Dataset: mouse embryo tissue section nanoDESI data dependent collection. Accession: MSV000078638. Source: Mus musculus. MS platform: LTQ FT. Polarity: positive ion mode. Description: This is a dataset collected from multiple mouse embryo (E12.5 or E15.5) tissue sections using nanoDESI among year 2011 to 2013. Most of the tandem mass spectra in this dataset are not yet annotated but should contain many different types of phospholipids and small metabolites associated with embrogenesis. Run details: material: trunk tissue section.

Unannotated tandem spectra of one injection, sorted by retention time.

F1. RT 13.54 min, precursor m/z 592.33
342.2120 : 56, 354.2071 : 33, 467.3778 : 42, 491.2160 : 34, 518.2413 : 100, 522.9662 : 45, 524.0415 : 41, 533.2910 : 37, 545.3923 : 41, 546.2847 : 89, 547.2684 : 40, 559.5009 : 77, 560.4421 : 95, 573.3618 : 64

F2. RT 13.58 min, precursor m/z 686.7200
403.3607 : 58, 437.3224 : 75, 555.3195 : 50, 560.3169 : 60, 561.1692 : 54, 616.9812 : 100, 617.9369 : 63, 627.3532 : 92, 628.2749 : 58, 639.7062 : 61, 640.6348 : 50, 654.5200 : 56, 655.3850 : 81, 667.2582 : 54

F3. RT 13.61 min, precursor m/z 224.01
122.9121 : 20, 150.0708 : 10, 155.9847 : 13, 162.9163 : 12, 165.0586 : 6, 183.0946 : 7, 206.0908 : 100, 218.1754 : 10

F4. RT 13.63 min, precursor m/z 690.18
564.0948 : 21, 565.0980 : 45, 578.2162 : 21, 620.8728 : 24, 622.0873 : 28, 629.3394 : 100, 630.2897 : 60, 631.4496 : 65, 643.1890 : 21, 644.1520 : 22, 646.4457 : 21, 658.4384 : 24, 671.1719 : 50, 672.1804 : 29

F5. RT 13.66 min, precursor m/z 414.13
164.9687 : 12, 170.9379 : 11, 181.0840 : 7, 188.9802 : 14, 257.0232 : 6, 295.2361 : 16, 301.1768 : 100, 302.2531 : 11, 323.1039 : 9, 345.1376 : 6, 365.1787 : 15, 381.1566 : 6, 386.2851 : 9, 397.2615 : 28

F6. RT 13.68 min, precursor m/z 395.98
191.0758 : 14, 258.8503 : 11, 270.0184 : 16, 284.1321 : 16, 307.2518 : 10, 327.1001 : 21, 328.1425 : 21, 335.2161 : 14, 336.9988 : 100, 338.0674 : 12, 350.2061 : 35, 363.1660 : 31, 377.4062 : 28, 378.2670 : 14

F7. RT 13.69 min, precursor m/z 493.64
186.9977 : 9, 214.1026 : 12, 368.0291 : 100, 369.0756 : 6, 381.1356 : 8, 382.1346 : 8, 425.0168 : 10, 434.0862 : 7, 435.2385 : 7, 447.1323 : 7, 448.2280 : 6, 461.2690 : 20, 475.3795 : 17, 476.0258 : 11

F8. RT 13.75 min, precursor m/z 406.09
268.9664 : 37, 280.1746 : 80, 292.1241 : 24, 293.1354 : 52, 294.1429 : 26, 320.8912 : 35, 345.3901 : 35, 346.3242 : 100, 347.0417 : 85, 360.2362 : 23, 362.1191 : 31, 374.7961 : 27, 387.3336 : 29, 388.2183 : 33

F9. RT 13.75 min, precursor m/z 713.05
405.1979 : 26, 429.2641 : 29, 430.2395 : 100, 565.0719 : 23, 637.0048 : 20, 644.0827 : 26, 645.0377 : 27, 651.1417 : 23, 652.4720 : 25, 653.4752 : 49, 659.0635 : 19, 666.7969 : 31, 694.0945 : 23, 695.6978 : 28

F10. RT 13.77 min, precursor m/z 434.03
150.0158 : 11, 151.0194 : 17, 261.0792 : 15, 262.1154 : 19, 304.1163 : 10, 308.1111 : 11, 321.1480 : 8, 342.6809 : 8, 359.1044 : 36, 361.2476 : 14, 375.3857 : 17, 387.0953 : 16, 405.1426 : 100, 406.1694 : 17

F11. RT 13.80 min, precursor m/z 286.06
134.9699 : 19, 185.9324 : 13, 203.0283 : 23, 204.9197 : 16, 217.1475 : 66, 218.1430 : 36, 218.9732 : 100, 226.9622 : 29, 230.1200 : 13, 239.1074 : 28, 243.1111 : 22, 253.0269 : 19, 258.1323 : 26, 267.0301 : 37

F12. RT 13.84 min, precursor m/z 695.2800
305.2450 : 17, 413.3231 : 100, 565.9047 : 12, 616.2786 : 77, 617.3274 : 21, 627.0852 : 21, 635.2841 : 17, 637.2021 : 12, 647.9348 : 20, 649.0049 : 12, 649.9598 : 15, 661.4470 : 12, 662.4683 : 11, 678.1039 : 12

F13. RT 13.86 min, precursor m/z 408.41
256.9185 : 61, 273.0565 : 83, 297.1008 : 29, 340.0896 : 46, 347.3035 : 37, 348.0005 : 54, 349.1016 : 75, 351.2321 : 41, 362.2050 : 44, 363.1298 : 41, 375.2333 : 27, 389.3511 : 49, 390.2123 : 83, 391.2979 : 100

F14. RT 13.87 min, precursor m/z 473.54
191.1294 : 23, 276.9983 : 39, 278.0422 : 35, 279.0060 : 22, 305.2133 : 16, 346.2153 : 30, 347.1049 : 50, 348.1631 : 29, 361.1620 : 16, 375.1536 : 19, 405.0215 : 31, 413.3165 : 16, 455.0082 : 100, 456.1502 : 30

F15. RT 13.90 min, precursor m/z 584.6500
316.1822 : 35, 329.8367 : 24, 345.2121 : 100, 386.1813 : 48, 393.0635 : 34, 437.1236 : 58, 455.0263 : 29, 458.2411 : 41, 523.1377 : 53, 525.3199 : 38, 537.3625 : 24, 551.3497 : 63, 565.4556 : 65, 566.2285 : 50

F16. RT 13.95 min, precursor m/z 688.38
437.1802 : 64, 540.0715 : 49, 540.9708 : 29, 613.2457 : 20, 625.7068 : 18, 627.2040 : 44, 628.2750 : 52, 629.3336 : 100, 641.1982 : 20, 655.2870 : 80, 656.3380 : 24, 659.2502 : 19, 669.4551 : 57, 670.3834 : 29

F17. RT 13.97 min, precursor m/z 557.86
305.1886 : 4, 306.3122 : 4, 320.3127 : 4, 387.3347 : 25, 431.2946 : 5, 433.4735 : 4, 452.2173 : 12, 484.2256 : 9, 486.3556 : 4, 512.2704 : 6, 527.3661 : 17, 528.2072 : 100, 529.2546 : 27, 530.2488 : 29

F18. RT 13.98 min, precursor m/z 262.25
136.1675 : 13, 137.1073 : 21, 172.8831 : 9, 189.2092 : 20, 195.1379 : 12, 203.1929 : 39, 205.1388 : 19, 216.0127 : 35, 217.1021 : 100, 229.1644 : 8, 232.9468 : 9, 234.1966 : 29, 235.2708 : 51, 245.2422 : 13

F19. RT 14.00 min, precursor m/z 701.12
451.2623 : 24, 452.2979 : 5, 627.2535 : 39, 628.2820 : 10, 640.3409 : 8, 641.4344 : 29, 642.4683 : 7, 643.5468 : 5, 655.2950 : 13, 656.3492 : 6, 667.4609 : 4, 669.2854 : 100, 670.3201 : 19, 683.4995 : 7

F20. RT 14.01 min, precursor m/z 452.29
169.9373 : 3, 377.1449 : 28, 378.2779 : 5, 379.2018 : 1, 391.2259 : 3, 392.4613 : 1, 405.1888 : 13, 406.2997 : 3, 419.1882 : 100, 420.1891 : 22, 421.2000 : 3

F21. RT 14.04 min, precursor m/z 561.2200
305.3487 : 24, 389.4471 : 33, 393.2721 : 27, 414.1456 : 36, 501.5862 : 66, 502.5854 : 25, 503.4357 : 23, 516.1510 : 23, 529.4874 : 25, 530.7282 : 44, 532.1516 : 100, 542.4727 : 32, 543.4165 : 62, 544.4299 : 57

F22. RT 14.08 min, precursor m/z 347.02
164.0059 : 100, 164.8215 : 3, 192.9897 : 2, 200.0843 : 8, 207.2336 : 2, 214.0835 : 3, 221.1634 : 10, 222.1631 : 5, 277.0517 : 13, 278.9426 : 2, 286.2589 : 3, 287.0996 : 3, 288.2927 : 13, 329.2639 : 4

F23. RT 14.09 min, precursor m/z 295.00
176.1731 : 5, 180.7890 : 7, 196.9460 : 5, 209.0685 : 5, 220.0392 : 100, 221.1580 : 19, 235.0952 : 6, 237.1732 : 18, 248.0875 : 5, 262.2277 : 21, 263.2904 : 23, 266.1014 : 47, 267.1071 : 8, 277.2729 : 7

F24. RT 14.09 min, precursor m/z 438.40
301.2302 : 5, 308.9774 : 5, 347.3410 : 6, 363.1375 : 9, 369.1741 : 14, 370.1886 : 5, 377.1244 : 9, 379.4151 : 10, 383.2594 : 5, 405.1609 : 39, 406.1650 : 7, 419.1710 : 100, 420.2082 : 17, 421.2962 : 5

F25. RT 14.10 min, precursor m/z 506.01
359.1863 : 30, 380.1604 : 25, 393.1444 : 23, 420.9744 : 24, 431.2977 : 27, 437.0709 : 55, 444.3250 : 27, 445.3283 : 39, 447.3293 : 100, 448.2689 : 22, 462.3923 : 44, 473.2482 : 56, 474.4462 : 22, 487.2179 : 71

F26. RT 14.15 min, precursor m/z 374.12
213.1058 : 34, 228.1092 : 36, 249.1700 : 56, 250.1904 : 58, 277.2455 : 25, 305.1451 : 23, 306.0378 : 26, 313.3145 : 23, 329.3719 : 42, 340.1215 : 99, 341.2517 : 29, 345.2368 : 33, 356.2431 : 100, 357.2611 : 39

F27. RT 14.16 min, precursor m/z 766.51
437.4811 : 52, 618.9636 : 36, 641.4701 : 56, 697.9370 : 65, 699.1211 : 38, 707.5447 : 58, 708.6760 : 89, 719.3954 : 59, 722.7988 : 35, 723.5817 : 100, 724.6648 : 60, 735.4958 : 39, 736.9222 : 37, 747.8406 : 45

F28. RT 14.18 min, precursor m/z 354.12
186.0625 : 27, 199.9675 : 20, 206.1818 : 100, 207.1771 : 85, 208.1593 : 55, 228.9710 : 26, 265.2249 : 20, 284.9713 : 23, 286.9755 : 51, 293.3050 : 28, 295.3185 : 30, 335.3328 : 33, 336.2473 : 28, 337.1644 : 58

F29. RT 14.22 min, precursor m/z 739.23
591.9614 : 35, 597.5419 : 36, 603.4305 : 25, 613.1628 : 26, 651.2798 : 26, 654.2526 : 43, 669.9285 : 71, 671.2061 : 33, 678.2914 : 26, 679.4067 : 80, 680.3368 : 25, 692.0033 : 62, 695.2341 : 100, 720.3356 : 52

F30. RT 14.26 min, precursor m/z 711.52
573.8685 : 47, 574.8784 : 61, 625.3478 : 66, 626.0631 : 70, 626.9950 : 64, 642.1896 : 100, 643.2006 : 95, 644.0059 : 53, 651.2520 : 52, 652.3442 : 51, 663.9343 : 69, 664.9870 : 54, 665.9749 : 45, 692.1354 : 43

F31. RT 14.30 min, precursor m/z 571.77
389.1545 : 100, 435.0371 : 10, 486.9370 : 9, 488.0914 : 8, 503.0682 : 15, 503.9026 : 10, 510.2749 : 6, 511.3037 : 8, 522.2294 : 19, 525.0001 : 14, 536.1672 : 19, 539.1666 : 17, 543.2291 : 30, 544.3184 : 19

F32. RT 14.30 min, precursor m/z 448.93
311.9487 : 19, 313.0779 : 8, 337.2957 : 10, 346.1831 : 6, 380.0552 : 9, 381.1921 : 10, 389.3680 : 16, 390.1293 : 6, 391.2459 : 14, 399.1895 : 5, 401.7178 : 8, 417.4007 : 6, 431.0273 : 12, 447.2973 : 100

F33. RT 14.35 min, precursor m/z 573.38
206.1932 : 29, 305.1949 : 43, 390.3104 : 39, 409.9738 : 31, 425.0555 : 37, 445.3810 : 31, 446.9543 : 30, 504.1048 : 56, 505.0746 : 51, 505.9749 : 33, 537.5028 : 42, 544.1001 : 30, 554.5118 : 39, 555.4416 : 100

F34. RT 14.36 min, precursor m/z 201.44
62.9092 : 7, 91.0474 : 14, 108.0710 : 30, 120.1270 : 6, 126.9129 : 5, 132.9886 : 3, 134.1279 : 14, 140.8865 : 100, 141.9725 : 6, 143.0631 : 5, 168.9774 : 16, 170.1069 : 7, 183.0224 : 3, 183.9296 : 50

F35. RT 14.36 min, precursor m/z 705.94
342.1951 : 58, 386.3152 : 35, 580.2006 : 92, 581.2009 : 40, 620.8921 : 45, 621.9503 : 34, 636.9694 : 35, 637.9101 : 36, 645.3596 : 100, 646.4526 : 37, 658.4363 : 37, 659.2312 : 53, 660.1359 : 61, 672.2783 : 47

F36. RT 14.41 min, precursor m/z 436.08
294.2764 : 33, 299.9815 : 21, 305.0847 : 34, 345.8098 : 22, 363.2250 : 40, 367.1559 : 45, 368.0592 : 27, 376.0807 : 20, 390.1214 : 35, 391.1151 : 23, 393.7736 : 26, 405.1609 : 52, 408.0353 : 21, 419.1584 : 100

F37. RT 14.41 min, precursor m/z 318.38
164.9938 : 31, 170.0049 : 69, 191.0179 : 40, 191.9542 : 60, 217.1612 : 63, 242.0423 : 22, 245.0464 : 100, 258.9673 : 32, 261.0056 : 27, 273.1101 : 31, 274.8604 : 29, 291.1970 : 24, 300.1582 : 47, 301.1570 : 32

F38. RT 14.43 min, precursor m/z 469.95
329.2930 : 5, 357.1241 : 6, 385.0164 : 5, 394.2120 : 5, 395.1766 : 52, 396.1785 : 5, 401.1124 : 14, 409.1732 : 5, 411.2209 : 4, 423.0107 : 11, 437.0436 : 100, 438.0414 : 9, 451.0803 : 8, 452.1582 : 6

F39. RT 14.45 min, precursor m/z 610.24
462.0850 : 29, 463.2478 : 40, 481.1883 : 36, 497.0895 : 37, 524.9771 : 52, 525.8207 : 40, 541.0738 : 100, 542.1276 : 60, 549.1337 : 34, 551.1248 : 50, 563.1293 : 61, 564.0334 : 69, 577.4091 : 68, 591.2827 : 61

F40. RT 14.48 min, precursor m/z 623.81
261.1311 : 37, 374.0836 : 100, 386.3322 : 16, 487.0657 : 20, 499.2594 : 69, 511.1223 : 18, 539.1148 : 19, 555.0411 : 35, 577.1815 : 22, 578.1171 : 19, 591.5284 : 29, 592.4282 : 15, 604.6015 : 20, 605.4597 : 25

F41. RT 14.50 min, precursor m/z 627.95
490.9481 : 45, 502.1564 : 47, 542.9873 : 47, 544.0171 : 45, 559.0018 : 100, 560.1973 : 80, 569.4376 : 43, 580.9447 : 89, 582.0591 : 62, 583.2299 : 65, 585.4331 : 47, 599.3749 : 38, 609.1993 : 56, 610.2948 : 85

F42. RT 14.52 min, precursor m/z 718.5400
467.2462 : 46, 571.2536 : 48, 580.9868 : 38, 632.9730 : 59, 633.9174 : 47, 643.2511 : 94, 648.9716 : 70, 650.0886 : 66, 659.2700 : 39, 671.0405 : 64, 672.0540 : 63, 673.1315 : 39, 685.2164 : 100, 686.2430 : 53

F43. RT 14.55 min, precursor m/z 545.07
419.2357 : 8, 440.1591 : 15, 441.1460 : 5, 470.1533 : 40, 471.1530 : 8, 472.1133 : 9, 476.2236 : 5, 485.3304 : 7, 516.1805 : 100, 517.2368 : 41, 518.3313 : 6, 526.2143 : 4, 527.1879 : 5, 543.5289 : 10

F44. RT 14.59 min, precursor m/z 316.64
169.9232 : 100, 186.0853 : 8, 202.9015 : 24, 203.9805 : 10, 216.1850 : 7, 219.1271 : 43, 247.9820 : 20, 248.9968 : 20, 255.1176 : 12, 256.3221 : 13, 273.2620 : 9, 283.8636 : 8, 298.8755 : 21, 300.9471 : 11

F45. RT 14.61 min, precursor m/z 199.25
111.0551 : 72, 114.8838 : 13, 116.9761 : 15, 126.9626 : 16, 135.0873 : 18, 138.0163 : 40, 139.0941 : 57, 154.0996 : 74, 155.1269 : 27, 156.9602 : 21, 167.0704 : 92, 170.0215 : 35, 181.1245 : 100, 183.2265 : 15

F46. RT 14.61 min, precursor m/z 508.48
230.0957 : 36, 361.0928 : 100, 362.1875 : 33, 382.1380 : 40, 396.0975 : 28, 439.0153 : 46, 439.9098 : 48, 441.0427 : 27, 449.2892 : 47, 462.1075 : 29, 463.2003 : 37, 475.3137 : 56, 489.2954 : 62, 490.1820 : 38

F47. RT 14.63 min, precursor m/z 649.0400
366.2305 : 14, 502.9914 : 14, 513.0061 : 14, 564.0227 : 20, 579.8585 : 19, 580.5880 : 17, 581.2463 : 28, 587.5579 : 19, 588.7535 : 32, 589.3832 : 100, 590.3256 : 29, 602.8575 : 14, 616.5737 : 25, 617.4552 : 18

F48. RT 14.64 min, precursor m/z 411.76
275.0005 : 45, 314.0205 : 25, 323.2327 : 33, 327.0541 : 29, 343.1284 : 55, 351.1443 : 42, 353.1363 : 41, 365.0609 : 65, 365.9609 : 28, 367.2589 : 28, 369.1967 : 34, 379.3250 : 38, 393.3139 : 100, 394.2432 : 30

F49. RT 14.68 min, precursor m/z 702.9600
451.3502 : 72, 591.7389 : 42, 619.0551 : 49, 627.3166 : 32, 633.2792 : 35, 634.1054 : 57, 635.0685 : 30, 641.5216 : 33, 642.7123 : 42, 643.4766 : 61, 655.7975 : 41, 656.9834 : 100, 669.3378 : 66, 671.4426 : 37

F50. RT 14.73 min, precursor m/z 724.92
542.7126 : 16, 577.4847 : 16, 599.4849 : 60, 600.6608 : 14, 657.0132 : 16, 663.6941 : 18, 665.2316 : 14, 666.5117 : 100, 681.8844 : 16, 687.5082 : 12, 691.5351 : 26, 692.8322 : 17, 695.0035 : 26, 705.6866 : 12

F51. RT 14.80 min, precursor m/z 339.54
192.9705 : 8, 197.0845 : 8, 248.1965 : 10, 254.1210 : 10, 270.9380 : 100, 271.9754 : 8, 277.0688 : 9, 278.8027 : 8, 280.1913 : 14, 281.0975 : 19, 306.1795 : 10, 307.2197 : 16, 320.7548 : 78, 322.7977 : 8

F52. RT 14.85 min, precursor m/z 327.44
181.0341 : 15, 186.1205 : 7, 214.0567 : 7, 214.9922 : 5, 230.0635 : 6, 252.0947 : 7, 263.1094 : 5, 280.1196 : 11, 283.2370 : 8, 291.1605 : 6, 294.0886 : 100, 295.2229 : 18, 309.1380 : 22, 310.2372 : 7

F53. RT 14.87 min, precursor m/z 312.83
164.8987 : 73, 181.0989 : 40, 214.0137 : 26, 230.0694 : 28, 244.0767 : 16, 245.0599 : 12, 246.0155 : 21, 252.9977 : 30, 269.0500 : 29, 280.2193 : 34, 281.1907 : 100, 283.9568 : 23, 294.3081 : 63, 295.3438 : 30

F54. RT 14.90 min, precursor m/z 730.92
625.0277 : 30, 646.1598 : 29, 653.7954 : 22, 655.1207 : 44, 661.8193 : 31, 669.8513 : 53, 670.8656 : 40, 671.5934 : 51, 698.4347 : 40, 701.1984 : 100, 711.6410 : 76, 712.6248 : 28, 713.4143 : 25, 714.4917 : 22

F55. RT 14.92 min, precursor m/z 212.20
94.0506 : 43, 109.9350 : 21, 112.0512 : 18, 140.0981 : 34, 145.1671 : 29, 148.8306 : 20, 153.1761 : 22, 154.9230 : 26, 179.1644 : 100, 180.9958 : 22, 194.2086 : 42, 194.9758 : 40, 195.8353 : 26, 199.7947 : 37

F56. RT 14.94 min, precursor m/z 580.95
217.1611 : 12, 261.1271 : 100, 262.1764 : 9, 329.9724 : 35, 331.1842 : 7, 342.1438 : 54, 343.0570 : 8, 451.2097 : 51, 452.1812 : 10, 455.1554 : 25, 456.4186 : 9, 534.2145 : 45, 535.2361 : 18, 562.2204 : 7

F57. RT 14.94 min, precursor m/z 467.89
260.9941 : 14, 354.9149 : 8, 379.2506 : 7, 393.2040 : 47, 399.0127 : 9, 400.0318 : 9, 407.4214 : 10, 409.2595 : 16, 421.1453 : 12, 424.2435 : 8, 431.2652 : 9, 435.3323 : 100, 449.4592 : 16, 453.1342 : 6

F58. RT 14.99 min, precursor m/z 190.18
68.9180 : 2, 70.0948 : 3, 83.9385 : 6, 86.0935 : 4, 110.9882 : 2, 122.9294 : 19, 123.9676 : 2, 130.0911 : 20, 145.9269 : 12, 158.0791 : 4, 159.0668 : 2, 160.1315 : 4, 160.9764 : 3, 173.1396 : 100

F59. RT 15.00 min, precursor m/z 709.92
573.0714 : 48, 624.9000 : 52, 626.0161 : 38, 640.2593 : 38, 641.1793 : 73, 642.1456 : 58, 649.5772 : 58, 663.1482 : 100, 664.0211 : 62, 665.2480 : 45, 677.5214 : 56, 678.2815 : 39, 685.6425 : 43, 691.4540 : 46

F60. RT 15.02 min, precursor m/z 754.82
555.3212 : 23, 610.7123 : 25, 670.8759 : 30, 671.8526 : 34, 685.7167 : 64, 694.8462 : 88, 695.5470 : 100, 696.4870 : 96, 697.3610 : 32, 709.6582 : 30, 710.7207 : 59, 721.4080 : 28, 735.8069 : 70, 737.9431 : 46
